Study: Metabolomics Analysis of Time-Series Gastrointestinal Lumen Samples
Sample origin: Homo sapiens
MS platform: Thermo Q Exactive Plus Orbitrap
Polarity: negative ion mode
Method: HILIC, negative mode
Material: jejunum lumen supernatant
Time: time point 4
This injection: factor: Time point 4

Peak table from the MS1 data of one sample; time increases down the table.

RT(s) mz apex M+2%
75 171.101 1.7e5 -
75 355.048 1.3e5 -
75 313.001 1.2e5 -
75 331.012 1.1e5 -
75 153.867 1.1e5 -
75 176.985 8.4e4 -
76 193.049 5.9e5 -
76 261.006 4.0e5 5
76 366.100 2.4e5 -
76 233.011 1.2e5 -
76 221.081 9.5e4 -
76 112.984 4.1e5 -
76 303.017 9.8e4 -
76 132.866 4.6e5 -
76 61.987 4.3e5 -
76 167.835 4.0e5 -
76 171.830 2.6e5 -
76 200.019 1.8e5 -
76 160.934 1.5e5 -
76 263.015 1.5e5 -
76 329.032 1.2e5 -
76 262.986 1.0e5 -
77 169.832 4.8e5 -
77 116.927 4.1e5 -
77 134.863 3.3e5 -
77 235.995 3.2e5 34
77 101.932 3.1e5 -
77 173.008 3.1e5 -
77 117.018 2.8e5 -
77 299.022 2.7e5 -
77 72.991 1.4e5 -
77 136.861 1.3e5 -
77 353.032 1.2e5 -
77 258.007 1.2e5 -
77 273.006 1.2e5 -
77 257.818 9.1e4 -
77 111.007 8.6e4 -
77 185.080 8.4e4 -
77 380.991 2.8e5 -
77 355.011 2.5e5 -
77 218.995 2.4e5 -
77 168.029 1.9e5 -
77 297.060 1.5e5 -
77 141.018 1.3e5 -
77 138.018 1.2e5 -
77 274.986 1.2e5 -
77 255.821 9.6e4 -
78 304.996 2.9e5 19
78 129.054 1.2e5 -
78 122.023 3.1e5 -
78 224.802 2.1e5 -
79 65.013 2.9e5 -
79 263.128 2.0e5 -
79 472.843 1.9e5 -
79 563.551 1.6e5 -
79 285.858 1.3e5 -
79 471.616 1.2e5 -
79 645.814 9.3e4 -
79 337.738 6.8e5 -
79 438.647 6.3e5 -
79 436.647 2.9e5 -
79 440.643 2.6e5 -
79 313.837 2.4e5 -
79 227.829 2.2e5 -
79 385.131 2.0e5 -
79 448.648 2.0e5 -
79 253.808 1.7e5 -
79 555.297 1.4e5 -
79 425.053 1.2e5 -
79 238.931 1.1e5 -
79 224.834 1.1e5 -
79 439.692 1.1e5 -
79 341.921 8.9e4 -
79 173.117 8.5e4 -
80 588.002 2.7e5 -
80 275.022 2.2e5 -
80 344.712 1.7e5 -
80 443.642 1.6e5 -
80 245.803 1.6e5 -
80 399.146 1.5e5 -
80 293.065 8.5e4 -
80 590.026 6.2e5 -
80 94.028 2.5e5 -
80 209.044 1.9e5 -
80 297.006 9.0e4 -
80 252.776 8.5e4 -
81 224.802 5.5e5 -
81 226.800 3.6e5 -
81 103.758 2.1e5 -
81 335.076 1.0e5 -
81 103.760 1.0e5 -
81 170.974 8.5e4 -
81 132.866 4.5e5 -
81 68.994 1.7e5 -
82 206.995 2.8e5 -
82 101.023 1.7e5 -
82 159.101 8.7e4 -
82 331.048 2.5e5 -
82 367.011 1.4e5 -
82 171.065 1.2e5 -
